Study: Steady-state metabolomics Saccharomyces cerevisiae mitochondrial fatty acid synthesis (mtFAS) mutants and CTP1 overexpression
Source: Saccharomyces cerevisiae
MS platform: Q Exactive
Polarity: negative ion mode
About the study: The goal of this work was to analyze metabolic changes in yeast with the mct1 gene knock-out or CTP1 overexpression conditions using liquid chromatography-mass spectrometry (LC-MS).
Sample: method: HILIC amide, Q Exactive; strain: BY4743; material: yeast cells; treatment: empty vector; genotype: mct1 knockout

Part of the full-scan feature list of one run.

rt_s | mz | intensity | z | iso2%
497 | 262.039 | 6.6e6 | 1 | -
497 | 129.050 | 6.5e6 | - | -
497 | 399.100 | 6.3e6 | - | -
497 | 656.156 | 6.3e6 | 1 | -
497 | 173.039 | 5.3e6 | 1 | -
497 | 250.075 | 5.2e6 | - | -
497 | 203.083 | 5.2e6 | 1 | -
497 | 424.031 | 5.0e6 | 1 | -
497 | 244.065 | 5.0e6 | - | -
497 | 353.102 | 4.8e6 | - | -
497 | 298.129 | 4.4e6 | - | -
497 | 278.981 | 4.1e6 | - | -
497 | 436.085 | 4.0e6 | - | -
497 | 274.104 | 3.8e6 | - | -
497 | 365.135 | 3.6e6 | - | -
497 | 234.135 | 3.0e6 | - | -
497 | 230.115 | 3.0e6 | - | -
497 | 267.146 | 2.7e6 | - | -
497 | 486.999 | 2.6e6 | - | -
497 | 435.198 | 2.6e6 | - | -
497 | 429.199 | 2.4e6 | - | -
498 | 106.041 | 1.7e7 | - | -
498 | 129.020 | 1.2e7 | - | -
498 | 99.009 | 8.6e6 | - | -
498 | 75.009 | 6.5e6 | - | -
498 | 83.025 | 5.6e6 | - | -
498 | 98.025 | 4.2e6 | - | -
498 | 109.041 | 4.2e6 | - | -
498 | 90.010 | 3.1e6 | - | -
498 | 93.010 | 2.9e6 | - | -
498 | 134.036 | 2.8e6 | - | -
498 | 122.036 | 2.7e6 | - | -
498 | 116.929 | 1.5e7 | - | -
498 | 95.014 | 1.5e7 | - | -
498 | 72.993 | 1.2e7 | - | -
498 | 177.041 | 1.1e7 | - | -
498 | 103.004 | 8.7e6 | - | -
498 | 149.046 | 8.4e6 | - | -
498 | 135.030 | 8.1e6 | - | -
498 | 175.025 | 7.2e6 | - | -
498 | 163.025 | 6.6e6 | - | -
498 | 83.014 | 6.5e6 | - | -
498 | 294.119 | 6.5e6 | - | -
498 | 165.041 | 6.1e6 | - | -
498 | 115.004 | 6.1e6 | - | -
498 | 159.030 | 5.9e6 | - | -
498 | 90.028 | 5.8e6 | - | -
498 | 117.020 | 5.7e6 | - | -
498 | 181.072 | 5.1e6 | - | -
498 | 105.020 | 4.8e6 | - | -
498 | 223.046 | 4.4e6 | - | -
498 | 145.014 | 4.4e6 | - | -
498 | 147.030 | 4.3e6 | - | -
498 | 141.020 | 3.6e6 | - | -
498 | 133.014 | 3.5e6 | - | -
498 | 161.009 | 3.5e6 | - | -
498 | 296.135 | 3.5e6 | - | -
498 | 237.062 | 3.0e6 | - | -
498 | 115.040 | 2.8e6 | - | -
499 | 87.009 | 7.4e6 | - | -
499 | 193.035 | 1.8e7 | - | -
499 | 164.072 | 1.8e7 | - | -
499 | 173.093 | 1.5e7 | - | -
499 | 195.051 | 1.3e7 | - | -
499 | 367.105 | 1.1e7 | - | -
499 | 172.098 | 1.1e7 | - | -
499 | 95.014 | 1.1e7 | - | -
499 | 158.082 | 1.0e7 | - | -
499 | 214.108 | 1.0e7 | - | -
499 | 128.036 | 9.7e6 | - | -
499 | 135.030 | 9.5e6 | - | -
499 | 72.993 | 9.2e6 | - | -
499 | 73.029 | 8.1e6 | - | -
499 | 253.130 | 7.9e6 | - | -
499 | 99.009 | 7.7e6 | - | -
499 | 262.039 | 7.6e6 | - | -
499 | 111.020 | 6.1e6 | - | -
499 | 129.049 | 5.4e6 | - | -
499 | 165.041 | 5.3e6 | - | -
499 | 75.009 | 4.7e6 | - | -
499 | 115.004 | 4.6e6 | - | -
499 | 175.025 | 4.4e6 | - | -
499 | 145.014 | 4.1e6 | - | -
499 | 105.020 | 4.0e6 | - | -
499 | 175.061 | 3.5e6 | - | -
499 | 264.054 | 3.4e6 | - | -
499 | 366.109 | 3.3e6 | - | -
499 | 225.062 | 3.2e6 | - | -
499 | 301.104 | 3.1e6 | - | -
499 | 96.960 | 2.9e6 | - | -
499 | 147.030 | 2.7e6 | - | -
501 | 95.014 | 1.7e7 | 1 | -
501 | 129.020 | 1.6e7 | - | -
501 | 72.993 | 1.5e7 | - | -
501 | 99.009 | 1.2e7 | 1 | -
501 | 103.004 | 1.2e7 | - | -
501 | 135.030 | 1.1e7 | - | -
501 | 177.041 | 1.1e7 | 1 | 4
501 | 128.036 | 1.0e7 | - | -
501 | 125.025 | 9.1e6 | - | -
501 | 175.025 | 8.9e6 | - | -
501 | 105.020 | 8.9e6 | - | -
501 | 165.041 | 8.3e6 | - | -
501 | 75.009 | 8.3e6 | - | -
501 | 117.020 | 8.0e6 | - | -
501 | 83.014 | 7.9e6 | - | -
501 | 115.004 | 7.7e6 | - | -
501 | 145.014 | 7.1e6 | - | -
501 | 159.030 | 6.7e6 | 1 | -
501 | 147.030 | 4.9e6 | - | -
501 | 158.082 | 4.9e6 | - | -
501 | 294.119 | 4.8e6 | - | -
501 | 141.020 | 4.7e6 | - | -
501 | 98.025 | 4.5e6 | - | -
501 | 127.004 | 3.9e6 | - | -
501 | 115.040 | 3.5e6 | - | -
501 | 111.009 | 3.3e6 | - | -
501 | 157.015 | 2.6e6 | - | -
501 | 126.020 | 2.4e6 | - | -
502 | 172.098 | 1.3e7 | - | -
502 | 128.036 | 9.7e6 | - | -
502 | 129.050 | 7.4e6 | - | -
502 | 158.082 | 4.4e6 | - | -
502 | 221.068 | 3.3e6 | - | -
502 | 276.109 | 3.0e6 | - | -
502 | 127.052 | 2.6e6 | - | -
502 | 83.014 | 2.6e6 | - | -
502 | 106.041 | 1.0e7 | - | -
502 | 72.993 | 8.4e6 | - | -
502 | 103.004 | 4.4e6 | - | -
502 | 83.025 | 3.8e6 | - | -
502 | 98.025 | 3.2e6 | - | -
502 | 90.010 | 2.5e6 | - | -
502 | 109.041 | 2.4e6 | - | -
503 | 436.085 | 1.8e7 | - | -
503 | 253.131 | 9.7e6 | - | -
503 | 244.119 | 9.5e6 | - | -
503 | 172.098 | 8.0e6 | - | -
503 | 211.001 | 6.7e6 | - | -
503 | 203.083 | 6.1e6 | - | -
503 | 226.108 | 4.9e6 | - | -
503 | 230.114 | 3.8e6 | - | -
503 | 163.040 | 2.6e6 | - | -
503 | 87.009 | 1.5e7 | - | -
503 | 89.027 | 4.6e6 | - | -
503 | 217.030 | 1.4e7 | - | -
503 | 145.014 | 5.7e6 | - | -
503 | 127.004 | 3.3e6 | - | -
503 | 225.062 | 3.2e6 | - | -
504 | 106.041 | 1.0e7 | - | -
504 | 111.020 | 4.8e6 | - | -
504 | 83.025 | 3.7e6 | - | -
504 | 109.041 | 2.4e6 | - | -
505 | 87.009 | 8.2e6 | - | -
505 | 357.104 | 6.3e6 | - | -
505 | 355.088 | 5.6e6 | - | -
505 | 237.062 | 3.7e6 | - | -
505 | 72.993 | 1.5e7 | - | -
505 | 99.009 | 1.3e7 | 1 | -
505 | 177.041 | 1.1e7 | - | -
505 | 103.004 | 1.1e7 | - | -
505 | 175.025 | 9.0e6 | 1 | -
505 | 75.009 | 8.8e6 | - | -
505 | 163.025 | 8.1e6 | - | -
505 | 135.030 | 8.0e6 | - | -
505 | 117.020 | 7.1e6 | - | -
505 | 115.004 | 7.0e6 | - | -
505 | 191.020 | 5.9e6 | - | -
505 | 147.030 | 5.0e6 | - | -
505 | 141.020 | 4.7e6 | - | -
505 | 133.014 | 4.1e6 | - | -
505 | 225.062 | 3.9e6 | - | -
505 | 223.046 | 3.6e6 | - | -
505 | 161.009 | 3.2e6 | - | -
505 | 126.020 | 2.6e6 | - | -
506 | 129.020 | 1.6e7 | - | -
506 | 294.119 | 1.5e7 | 1 | -
506 | 149.046 | 1.3e7 | 1 | -
506 | 83.014 | 8.8e6 | 1 | -
506 | 159.030 | 7.2e6 | 1 | -
506 | 222.062 | 3.7e6 | - | -
506 | 99.046 | 2.7e6 | - | -
506 | 173.009 | 2.4e6 | - | -
506 | 105.020 | 8.1e6 | - | -
506 | 98.025 | 5.4e6 | - | -
506 | 106.041 | 5.1e6 | - | -
506 | 83.025 | 3.7e6 | - | -
506 | 90.010 | 2.7e6 | - | -
506 | 191.056 | 3.8e6 | - | -
506 | 175.061 | 3.6e6 | - | -
506 | 96.960 | 2.5e6 | - | -
507 | 85.004 | 2.8e6 | - | -
507 | 172.098 | 9.8e6 | - | -
507 | 156.067 | 7.3e6 | - | -
507 | 129.050 | 3.5e6 | - | -
508 | 178.051 | 2.9e6 | - | -
508 | 156.067 | 8.7e6 | 1 | -
509 | 276.109 | 1.2e7 | - | -
509 | 163.040 | 6.9e6 | - | -
509 | 276.087 | 4.1e6 | - | -
